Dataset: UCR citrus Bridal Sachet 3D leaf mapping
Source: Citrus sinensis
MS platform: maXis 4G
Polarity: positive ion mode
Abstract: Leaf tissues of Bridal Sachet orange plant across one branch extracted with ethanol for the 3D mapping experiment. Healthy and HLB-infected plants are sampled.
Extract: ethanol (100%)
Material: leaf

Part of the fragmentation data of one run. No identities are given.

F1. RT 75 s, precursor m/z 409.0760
(117.037,13)
(145.037,12)
(145.047,14)
(159.085,17)
(163.043,13)
(177.010,14)
(177.055,39)
(199.039,21)
(204.074,13)
(233.028,35)
(245.103,17)
(254.997,15)
(259.117,12)
(409.079,100)

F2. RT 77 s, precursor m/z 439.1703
(105.033,20)
(127.029,23)
(148.075,73)
(160.074,58)
(177.056,22)
(191.115,41)
(192.116,24)
(245.076,20)
(270.036,21)
(275.115,44)
(290.025,22)
(354.171,22)
(362.109,23)
(437.165,100)

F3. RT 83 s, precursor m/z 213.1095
(113.963,7)
(153.052,8)
(162.000,4)
(171.030,7)
(183.079,9)
(195.118,7)
(200.095,9)
(201.091,6)
(213.110,100)

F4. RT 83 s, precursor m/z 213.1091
(88.046,13)
(125.974,7)
(149.010,10)
(161.015,16)
(173.015,10)
(195.065,7)
(204.089,9)
(213.110,100)

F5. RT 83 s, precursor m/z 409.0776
(159.083,13)
(162.075,15)
(177.053,45)
(178.057,17)
(199.036,52)
(231.047,15)
(233.029,76)
(260.113,22)
(266.991,15)
(283.997,15)
(304.950,13)
(393.167,15)
(407.182,33)
(409.079,100)

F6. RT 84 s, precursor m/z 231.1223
(99.041,8)
(125.056,8)
(127.034,18)
(131.045,8)
(136.050,10)
(149.080,8)
(162.965,9)
(179.020,9)
(188.037,8)
(191.065,19)
(194.073,8)
(206.993,7)
(215.027,8)
(231.120,100)

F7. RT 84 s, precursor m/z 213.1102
(84.956,3)
(104.028,8)
(105.023,4)
(133.018,6)
(133.074,4)
(154.074,7)
(170.999,5)
(176.997,2)
(189.042,12)
(194.025,6)
(196.121,6)
(200.082,7)
(213.112,100)

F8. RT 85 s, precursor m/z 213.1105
(105.034,8)
(121.101,5)
(133.099,4)
(161.066,8)
(162.003,11)
(195.123,6)
(207.055,7)
(208.910,3)
(213.109,100)

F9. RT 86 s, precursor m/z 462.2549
(89.053,4)
(133.082,11)
(144.104,2)
(149.057,3)
(177.114,8)
(209.156,3)
(215.063,3)
(283.176,100)
(284.176,5)
(304.983,3)
(305.169,3)
(363.184,2)
(425.231,3)
(462.248,12)

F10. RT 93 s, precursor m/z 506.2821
(89.057,12)
(107.066,5)
(133.084,10)
(145.047,6)
(177.058,9)
(177.109,8)
(178.059,5)
(219.022,4)
(228.103,4)
(301.043,4)
(327.202,100)
(328.204,12)
(341.173,5)
(506.279,33)

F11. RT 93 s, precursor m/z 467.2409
(95.083,14)
(123.043,16)
(145.050,24)
(174.097,14)
(177.056,15)
(178.086,15)
(206.154,14)
(220.083,15)
(233.082,13)
(291.037,14)
(311.054,13)
(325.127,14)
(465.198,17)
(467.236,100)

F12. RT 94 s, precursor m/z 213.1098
(119.098,7)
(154.075,6)
(161.994,5)
(165.048,3)
(168.080,3)
(195.022,3)
(195.125,3)
(209.066,4)
(213.110,100)

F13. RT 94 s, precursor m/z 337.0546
(89.061,6)
(105.030,6)
(127.039,7)
(162.057,8)
(164.070,10)
(177.059,6)
(183.064,5)
(211.008,7)
(213.070,6)
(231.055,5)
(283.079,5)
(319.031,6)
(335.170,12)
(337.055,100)

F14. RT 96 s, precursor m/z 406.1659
(84.044,10)
(130.048,10)
(145.026,15)
(149.058,8)
(156.084,9)
(162.018,14)
(177.055,100)
(179.050,12)
(259.111,93)
(260.109,14)
(277.117,10)
(285.126,8)
(331.136,16)
(406.168,64)

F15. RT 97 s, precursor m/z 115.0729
(97.062,39)
(100.956,6)
(115.074,100)

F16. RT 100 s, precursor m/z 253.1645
(89.056,20)
(98.972,38)
(105.043,12)
(107.086,15)
(133.084,18)
(145.026,40)
(147.101,17)
(150.992,16)
(177.055,100)
(178.060,17)
(178.119,13)
(188.969,17)
(191.129,12)
(248.995,21)

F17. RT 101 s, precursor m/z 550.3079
(89.055,10)
(115.053,7)
(133.082,29)
(167.060,8)
(169.065,6)
(177.057,20)
(177.109,11)
(189.060,6)
(265.151,7)
(283.169,8)
(283.210,6)
(371.229,100)
(372.225,37)
(550.307,93)

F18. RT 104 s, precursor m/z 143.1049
(81.068,13)
(83.084,8)
(85.061,7)
(95.082,9)
(96.090,6)
(101.056,6)
(107.081,33)
(108.087,5)
(111.119,5)
(113.092,35)
(125.096,100)
(126.090,6)
(143.104,41)

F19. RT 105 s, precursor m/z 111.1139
(83.080,20)
(87.002,8)
(88.005,7)
(95.081,6)
(111.113,100)

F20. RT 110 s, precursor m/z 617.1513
(215.030,15)
(216.106,14)
(219.127,13)
(230.083,13)
(235.097,20)
(311.158,13)
(342.991,13)
(379.092,13)
(482.660,13)
(509.087,13)
(599.143,27)
(614.242,17)
(615.302,14)
(617.154,100)

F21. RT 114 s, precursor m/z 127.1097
(84.038,7)
(85.030,6)
(97.991,6)
(109.064,8)
(109.083,11)
(109.098,47)
(127.110,100)

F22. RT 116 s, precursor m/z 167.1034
(84.956,11)
(96.084,10)
(107.079,6)
(108.086,4)
(121.098,5)
(125.069,4)
(125.979,4)
(139.066,6)
(143.993,10)
(162.007,5)
(167.106,100)

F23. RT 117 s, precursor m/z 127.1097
(80.051,2)
(85.011,2)
(99.036,2)
(109.029,5)
(109.070,5)
(109.098,75)
(110.100,2)
(127.110,100)

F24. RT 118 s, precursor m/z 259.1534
(81.026,7)
(84.960,10)
(123.108,8)
(134.992,5)
(143.054,9)
(145.019,13)
(177.004,11)
(179.057,11)
(215.067,8)
(253.141,12)
(259.153,100)

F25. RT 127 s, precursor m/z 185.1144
(81.065,12)
(100.046,9)
(100.074,12)
(110.053,9)
(111.073,15)
(115.957,9)
(125.963,6)
(132.964,19)
(143.963,10)
(157.051,14)
(181.951,9)
(183.050,10)
(185.116,100)

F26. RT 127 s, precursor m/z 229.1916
(97.022,12)
(144.038,8)
(155.150,12)
(156.137,73)
(162.016,16)
(173.163,54)
(183.941,12)
(186.928,10)
(186.995,10)
(210.070,8)
(212.178,8)
(217.057,8)
(220.019,8)
(229.194,100)

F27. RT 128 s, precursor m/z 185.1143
(126.057,12)
(127.953,4)
(136.949,6)
(161.952,11)
(167.103,16)
(181.950,10)
(185.113,100)

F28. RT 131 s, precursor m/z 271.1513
(127.070,5)
(127.109,5)
(131.002,5)
(180.997,4)
(218.096,4)
(219.054,4)
(229.079,5)
(237.023,4)
(247.084,30)
(254.185,4)
(258.143,6)
(267.062,4)
(269.134,4)
(271.152,100)

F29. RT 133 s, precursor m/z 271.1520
(109.073,2)
(129.010,2)
(173.031,2)
(174.047,2)
(211.062,2)
(217.129,2)
(229.078,4)
(247.034,3)
(247.082,13)
(248.088,2)
(251.071,3)
(265.100,3)
(269.068,2)
(271.152,100)

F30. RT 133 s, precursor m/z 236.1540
(91.054,4)
(110.099,6)
(145.068,8)
(164.090,6)
(164.107,8)
(167.105,4)
(172.051,4)
(172.091,8)
(173.102,100)
(181.096,4)
(182.103,10)
(201.080,9)
(233.071,6)
(236.154,10)

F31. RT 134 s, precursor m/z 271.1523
(108.088,2)
(150.060,1)
(168.105,2)
(173.019,3)
(190.004,2)
(201.078,3)
(220.095,2)
(227.000,2)
(232.059,2)
(246.096,2)
(247.084,14)
(265.080,2)
(265.107,2)
(271.153,100)

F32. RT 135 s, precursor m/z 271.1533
(145.011,2)
(157.065,2)
(191.020,2)
(219.089,3)
(229.086,2)
(229.173,2)
(230.069,3)
(237.183,2)
(247.087,9)
(248.024,2)
(248.099,2)
(252.101,4)
(265.095,2)
(271.153,100)

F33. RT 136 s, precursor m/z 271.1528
(127.036,1)
(153.029,1)
(191.020,2)
(193.053,2)
(207.059,1)
(244.996,1)
(247.086,7)
(258.071,1)
(267.033,1)
(271.152,100)

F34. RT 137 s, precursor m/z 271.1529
(109.098,1)
(133.014,1)
(158.057,1)
(176.984,1)
(180.995,1)
(194.101,2)
(215.116,1)
(247.065,1)
(247.088,5)
(247.117,2)
(248.103,1)
(252.843,2)
(271.152,100)

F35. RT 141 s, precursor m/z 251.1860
(109.098,14)
(115.073,11)
(117.087,100)
(118.092,10)
(135.100,21)
(159.013,13)
(168.109,10)
(175.113,10)
(175.132,42)
(189.115,9)
(227.031,12)
(227.090,10)
(229.026,10)
(245.024,11)

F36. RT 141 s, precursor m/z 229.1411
(87.002,8)
(97.066,6)
(149.046,11)
(151.039,5)
(163.973,7)
(167.052,6)
(186.962,5)
(193.064,5)
(193.157,6)
(198.085,4)
(202.023,9)
(213.044,5)
(220.019,7)
(229.140,100)

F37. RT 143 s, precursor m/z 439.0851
(86.098,11)
(145.064,8)
(177.056,12)
(208.808,12)
(225.140,9)
(299.146,9)
(334.283,11)
(386.926,9)
(389.164,8)
(407.052,8)
(422.258,8)
(429.167,8)
(437.146,11)
(439.087,100)

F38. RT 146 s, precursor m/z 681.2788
(174.049,12)
(181.045,13)
(181.065,11)
(202.127,16)
(207.066,21)
(259.107,27)
(301.119,58)
(302.127,15)
(319.132,34)
(328.129,12)
(337.140,100)
(526.220,12)
(663.275,14)
(681.279,16)

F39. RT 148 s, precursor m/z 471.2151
(103.070,14)
(107.084,12)
(127.039,32)
(137.093,10)
(154.057,20)
(160.074,12)
(161.082,15)
(174.962,12)
(207.072,14)
(316.146,12)
(387.098,12)
(426.153,15)
(469.178,11)
(471.219,100)

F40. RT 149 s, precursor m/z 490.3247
(103.071,15)
(119.070,15)
(133.084,42)
(153.090,11)
(167.101,13)
(191.129,16)
(286.984,11)
(289.144,16)
(381.103,12)
(473.301,79)
(474.292,35)
(487.223,31)
(488.215,18)
(490.327,100)

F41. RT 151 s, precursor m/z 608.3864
(89.056,40)
(129.055,13)
(133.085,19)
(177.113,14)
(219.101,21)
(301.071,21)
(303.049,20)
(303.091,21)
(346.056,12)
(463.123,13)
(591.363,50)
(592.368,12)
(605.231,10)
(608.391,100)

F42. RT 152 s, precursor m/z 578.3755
(135.078,32)
(160.078,46)
(271.062,40)
(273.078,44)
(283.054,33)
(313.073,100)
(314.076,33)
(337.024,40)
(341.090,30)
(396.112,28)
(440.167,33)
(455.064,30)
(561.355,30)
(578.377,100)

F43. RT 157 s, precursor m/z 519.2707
(145.044,19)
(147.101,19)
(160.073,100)
(185.122,20)
(191.128,24)
(220.173,28)
(253.181,20)
(283.062,34)
(313.074,64)
(380.090,22)
(405.126,20)
(415.247,20)
(449.214,26)
(517.310,27)

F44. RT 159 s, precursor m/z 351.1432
(126.997,27)
(142.999,10)
(144.078,9)
(199.061,8)
(222.147,8)
(229.047,12)
(247.131,100)
(248.132,23)
(265.135,21)
(267.130,10)
(271.064,13)
(309.062,13)
(327.066,12)
(351.145,89)

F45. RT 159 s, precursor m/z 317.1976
(89.055,19)
(124.068,9)
(133.083,32)
(146.062,15)
(177.125,12)
(178.113,13)
(190.964,8)
(222.033,10)
(229.050,8)
(241.134,14)
(261.092,8)
(296.138,8)
(315.182,18)
(317.193,100)

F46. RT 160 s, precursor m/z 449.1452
(85.024,40)
(89.054,47)
(167.106,56)
(191.116,38)
(261.136,37)
(263.053,37)
(300.070,36)
(302.100,38)
(303.087,58)
(311.145,100)
(364.131,36)
(413.129,38)
(415.157,47)
(449.151,69)

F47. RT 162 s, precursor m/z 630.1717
(85.024,10)
(129.051,10)
(153.016,19)
(177.055,13)
(303.087,100)
(304.089,16)
(377.052,9)
(431.134,7)
(449.149,18)
(465.140,29)
(466.148,9)
(476.116,24)
(611.193,6)
(627.357,12)

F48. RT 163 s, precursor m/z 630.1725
(85.024,6)
(129.052,6)
(153.017,14)
(177.052,8)
(303.087,100)
(304.092,18)
(377.055,7)
(431.135,9)
(449.147,12)
(465.143,22)
(476.113,13)
(627.355,11)
(628.364,7)
(630.174,8)

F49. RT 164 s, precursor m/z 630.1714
(85.024,7)
(129.053,8)
(153.017,18)
(177.053,12)
(303.086,100)
(304.090,21)
(331.103,11)
(377.057,9)
(431.136,10)
(449.146,19)
(465.145,26)
(476.121,17)
(627.360,27)
(630.173,16)

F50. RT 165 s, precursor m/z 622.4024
(85.024,12)
(103.074,17)
(133.085,14)
(135.043,10)
(147.102,10)
(153.011,10)
(191.146,11)
(207.063,12)
(235.152,12)
(239.153,16)
(303.087,26)
(317.068,16)
(605.373,58)
(622.406,100)

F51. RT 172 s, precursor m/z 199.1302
(109.098,4)
(115.945,3)
(156.132,10)
(164.123,3)
(176.954,4)
(181.134,7)
(183.144,24)
(184.150,3)
(199.132,100)

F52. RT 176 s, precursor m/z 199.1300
(94.071,6)
(123.079,7)
(127.035,10)
(140.113,9)
(145.092,10)
(145.107,8)
(153.130,8)
(156.135,39)
(157.136,8)
(176.977,9)
(183.149,82)
(184.104,9)
(199.132,100)

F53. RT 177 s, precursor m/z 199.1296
(123.076,7)
(132.999,7)
(144.067,14)
(156.136,20)
(164.035,7)
(183.147,33)
(186.048,9)
(199.133,100)

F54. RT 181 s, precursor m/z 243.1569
(130.998,5)
(151.089,7)
(209.133,5)
(210.117,4)
(224.124,5)
(241.146,5)
(243.155,100)

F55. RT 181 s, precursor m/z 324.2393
(89.056,24)
(94.067,10)
(97.065,9)
(99.075,9)
(103.073,24)
(115.071,51)
(117.088,63)
(123.076,10)
(133.088,12)
(173.112,9)
(175.132,52)
(289.194,16)
(309.227,100)
(310.229,27)

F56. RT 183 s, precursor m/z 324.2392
(89.056,33)
(99.078,16)
(104.075,16)
(105.028,15)
(115.072,52)
(117.087,81)
(124.080,19)
(133.085,18)
(146.093,14)
(155.092,16)
(175.132,41)
(289.194,18)
(307.215,46)
(309.226,100)

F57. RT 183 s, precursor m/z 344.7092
(89.055,100)
(103.070,37)
(127.039,25)
(151.083,35)
(188.100,44)
(251.042,25)
(261.139,27)
(273.170,59)
(276.174,32)
(309.152,25)
(322.159,34)
(336.190,44)
(339.054,28)
(343.176,48)

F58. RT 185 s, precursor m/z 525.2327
(109.094,20)
(137.058,13)
(203.168,13)
(207.062,13)
(248.103,14)
(289.045,14)
(309.052,12)
(469.306,13)
(473.194,12)
(481.242,24)
(482.258,16)
(494.020,16)
(523.233,15)
(525.236,100)

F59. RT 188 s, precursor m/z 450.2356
(89.058,25)
(103.032,19)
(121.098,91)
(123.114,18)
(149.092,18)
(167.111,33)
(188.101,80)
(232.129,24)
(254.139,22)
(311.151,100)
(312.151,32)
(439.254,20)
(447.736,23)
(450.238,63)

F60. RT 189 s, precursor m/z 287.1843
(177.006,7)
(177.051,8)
(178.050,7)
(202.089,6)
(237.067,10)
(239.019,7)
(245.003,7)
(262.045,7)
(265.110,8)
(268.057,8)
(278.029,8)
(283.113,8)
(285.172,19)
(287.185,100)
